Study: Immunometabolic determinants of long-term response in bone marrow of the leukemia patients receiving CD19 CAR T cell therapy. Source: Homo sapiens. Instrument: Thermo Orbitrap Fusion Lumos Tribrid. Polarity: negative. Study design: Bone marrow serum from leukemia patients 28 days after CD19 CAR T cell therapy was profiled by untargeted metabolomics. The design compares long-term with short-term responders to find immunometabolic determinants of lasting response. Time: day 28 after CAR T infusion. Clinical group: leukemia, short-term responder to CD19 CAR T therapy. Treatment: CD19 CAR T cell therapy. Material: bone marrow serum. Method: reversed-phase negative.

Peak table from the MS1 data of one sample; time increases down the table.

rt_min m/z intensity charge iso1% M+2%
2.01 260.0234 6.0e5 1 9 4
2.01 227.9050 7.1e5 - - -
2.01 229.9020 4.4e5 - - -
2.01 247.9625 4.4e5 - - -
2.01 224.0790 3.9e5 1 11 -
2.01 237.9337 2.1e5 - - -
2.02 171.0276 3.9e5 - - -
2.02 210.9727 3.5e5 - - -
2.02 185.9626 2.9e5 - - -
2.02 162.8936 2.3e5 - - -
2.05 326.9718 1.7e5 - - -
2.06 273.9967 3.5e5 1 14 41
2.07 289.9820 8.4e5 1 9 13
2.07 276.0174 4.7e5 1 9 19
2.07 258.0263 4.4e5 - - -
2.07 412.0612 4.3e5 1 17 -
2.07 256.0307 4.2e5 - - -
2.07 130.0874 3.7e5 - - -
2.07 369.1146 3.7e5 1 15 -
2.07 238.0201 3.1e5 - - -
2.07 283.0293 2.6e5 - - -
2.07 360.0990 2.6e5 - - -
2.07 334.0082 2.4e5 1 20 -
2.07 275.0097 2.2e5 - - -
2.07 357.9694 2.1e5 - - -
2.07 263.0440 1.9e5 - - -
2.07 361.1064 1.7e5 - - -
2.08 282.0301 2.9e5 - - -
2.08 406.1047 2.2e5 - - -
2.08 123.9465 2.0e5 - - -
2.14 257.8192 9.0e5 - - -
2.14 221.8425 3.4e5 - - -
2.14 259.8162 3.1e5 - - -
2.14 144.9235 1.7e5 - - -
2.15 255.8223 8.7e5 - - -
2.15 199.8050 7.8e5 - - -
2.15 201.8021 1.7e5 - - -
2.20 207.8368 8.7e5 - - -
2.20 215.8685 5.9e5 - - -
2.20 219.8455 5.1e5 - - -
2.20 125.8732 3.3e5 - - -
2.20 209.8338 2.8e5 - - -
2.20 265.8509 2.1e5 - - -
2.21 205.8397 8.9e5 - - -
2.21 195.8111 1.2e6 - - -
2.22 161.0457 2.5e5 - - -
2.26 229.9020 2.0e5 - - -
2.26 171.0276 1.7e5 - - -
2.27 227.9050 3.4e5 - - -
2.27 210.9727 2.5e5 - - -
2.27 247.9625 2.3e5 - - -
2.28 160.8928 1.6e5 - - -
2.29 160.9128 1.7e5 - - -
2.35 225.8974 4.8e5 - - -
2.37 227.8945 1.7e5 - - -
2.38 181.0368 2.1e5 - - -
2.42 217.8656 3.8e5 - - -
2.43 229.8743 2.1e5 - - -
2.54 219.0775 2.4e5 - - -
2.59 210.9727 7.2e5 - - -
2.59 171.0276 5.9e5 1 6 -
2.59 227.9050 2.5e5 - - -
2.59 247.9626 2.5e5 - - -
2.59 185.9627 2.2e5 - - -
2.59 229.9020 1.9e5 - - -
2.60 103.0401 3.6e5 - - -
2.60 284.9731 2.5e5 - - -
2.61 232.9981 2.1e5 - - -
2.61 160.9988 1.8e5 - - -
2.76 352.8539 1.6e5 - - -
2.89 188.9077 5.8e5 - - -
2.89 190.9047 2.5e5 - - -
3.12 315.8641 3.4e5 - - -
3.16 114.9517 7.5e5 - - -
3.27 131.0350 5.6e5 1 5 -
3.30 257.0780 1.8e5 - - -
3.31 114.9517 7.3e5 - - -
3.40 114.9517 6.5e5 - - -
3.49 114.9517 8.2e5 - - -
3.49 121.0445 3.1e5 - - -
3.64 361.0159 2.4e5 1 16 -
3.78 165.0418 2.6e5 1 7 -
3.81 334.9115 2.4e5 - - -
3.84 365.1355 1.9e5 1 19 -
3.94 170.8334 2.0e5 - - -
3.98 268.9783 2.2e5 - - -
4.03 115.0401 1.1e6 1 7 -
4.13 117.0557 3.1e5 - - -
4.14 273.0077 3.8e5 - - -
4.14 290.0152 2.4e5 - - -
4.14 321.0103 2.2e5 - - -
4.15 387.0008 2.8e5 - - -
4.15 431.0818 2.1e5 1 33 23
4.16 429.0722 3.3e5 - - -
4.16 476.0802 1.8e5 - - -
4.17 164.0718 8.7e5 - - -
4.17 438.0874 7.4e5 - - -
4.17 439.0904 6.4e5 1 20 7
4.17 233.0626 5.3e5 1 10 -
4.17 293.0142 4.9e5 1 11 -
4.17 291.0185 3.8e5 1 16 -
4.17 430.0770 3.8e5 - - -
4.17 232.0592 3.6e5 - - -
4.17 368.9953 3.2e5 1 16 11
4.17 295.0331 3.0e5 1 13 -
4.17 367.9925 2.2e5 - - -
4.17 308.9847 2.1e5 - - -
4.17 294.0299 2.0e5 - - -
4.17 437.0844 2.0e5 - - -
4.18 317.0172 3.2e5 - - -
4.18 292.0109 3.0e5 - - -
4.18 272.0044 2.3e5 - - -
4.18 316.0149 2.1e5 - - -
4.18 310.0005 2.1e5 - - -
4.18 506.0746 1.9e5 - - -
4.18 475.0770 1.6e5 - - -
4.19 311.0055 3.5e5 - - -
4.19 385.9977 1.9e5 - - -
4.42 114.9517 8.0e5 - - -
4.46 245.1144 1.8e5 1 11 -
4.71 116.9474 2.4e5 - - -
4.91 217.8656 2.1e5 - - -
4.91 168.9463 1.8e5 - - -
4.92 142.9466 5.7e5 - - -
4.92 202.9133 5.1e5 - - -
4.92 197.8082 4.5e5 - - -
4.92 278.8741 4.3e5 - - -
4.92 205.8398 4.2e5 - - -
4.92 207.8368 4.1e5 - - -
4.92 315.8642 3.7e5 - - -
4.92 195.8112 3.5e5 - - -
4.92 144.9424 3.3e5 - - -
4.92 199.8050 2.1e5 - - -
4.92 125.8732 1.8e5 - - -
4.92 157.8631 1.7e5 - - -
4.92 169.9454 1.7e5 - - -
4.93 215.8685 3.2e5 - - -
4.93 196.9573 1.9e5 - - -
4.98 200.9332 7.3e5 - - -
4.99 196.9413 1.0e6 - - -
4.99 197.9404 9.7e5 1 9 65
4.99 248.9189 7.5e5 - - -
4.99 352.8748 2.7e5 - - -
5.03 154.9467 3.5e5 - - -
5.03 328.8947 2.3e5 - - -
5.12 188.9077 6.0e5 - - -
5.12 225.8975 3.3e5 - - -
5.12 344.8669 2.0e5 - - -
5.13 114.9517 9.2e5 - - -
5.13 171.9412 2.5e5 1 10 -
5.13 609.1084 2.1e5 - - -
5.13 219.8456 2.6e5 - - -
5.15 571.1311 8.0e5 1 22 5
5.18 1145.4829 3.4e5 2 110 -
5.22 190.9047 2.4e5 - - -
5.28 611.1377 2.6e5 - - -
5.28 934.8727 2.1e5 2 68 -
5.29 457.5861 5.9e5 2 31 -
5.30 309.1095 4.8e5 1 17 -
5.31 178.9779 4.2e5 - - -
5.31 266.9238 2.0e5 - - -
5.32 465.5833 8.7e5 2 34 -
5.32 627.1324 2.7e5 - - -
5.32 220.9240 1.9e5 - - -
5.33 572.1150 8.6e5 1 21 -
5.33 559.2734 2.5e5 1 30 -
5.35 284.0888 3.8e5 - - -
5.36 450.0807 1.6e5 - - -
5.38 588.1102 9.0e5 1 21 -
5.41 458.0783 4.8e5 2 32 -
5.41 428.0775 3.0e5 1 13 -
5.44 117.0557 1.8e5 - - -
5.47 279.0986 2.4e5 - - -
5.49 320.9267 3.9e5 1 13 66
5.49 330.9554 3.2e5 1 13 35
5.49 170.8334 2.6e5 - - -
5.49 194.0460 2.6e5 - - -
5.49 126.8811 1.7e5 - - -
5.49 170.8710 1.6e5 - - -
5.50 303.9945 1.2e6 1 12 7
5.50 160.8422 9.6e5 - - -
5.50 162.8392 9.5e5 1 4 31
5.50 340.9841 9.0e5 1 14 -
5.50 149.0483 5.8e5 1 6 -
5.50 436.0135 5.3e5 1 22 34
5.50 314.8920 4.3e5 - - -
5.50 446.0424 4.1e5 - - -
5.50 541.0713 3.5e5 1 29 -
5.50 334.9115 3.3e5 - - -
5.50 134.0248 3.0e5 - - -
5.50 275.9287 2.3e5 - - -
5.50 312.0309 2.0e5 - - -
5.50 370.9089 2.0e5 - - -
5.50 164.0354 1.7e5 - - -
5.50 466.0754 1.7e5 2 43 -
5.53 225.0882 3.3e5 - - -
5.55 217.8656 1.8e5 - - -
5.56 218.1034 8.2e5 1 10 -
5.57 382.1007 2.5e5 - - -
5.58 310.1161 2.0e5 - - -
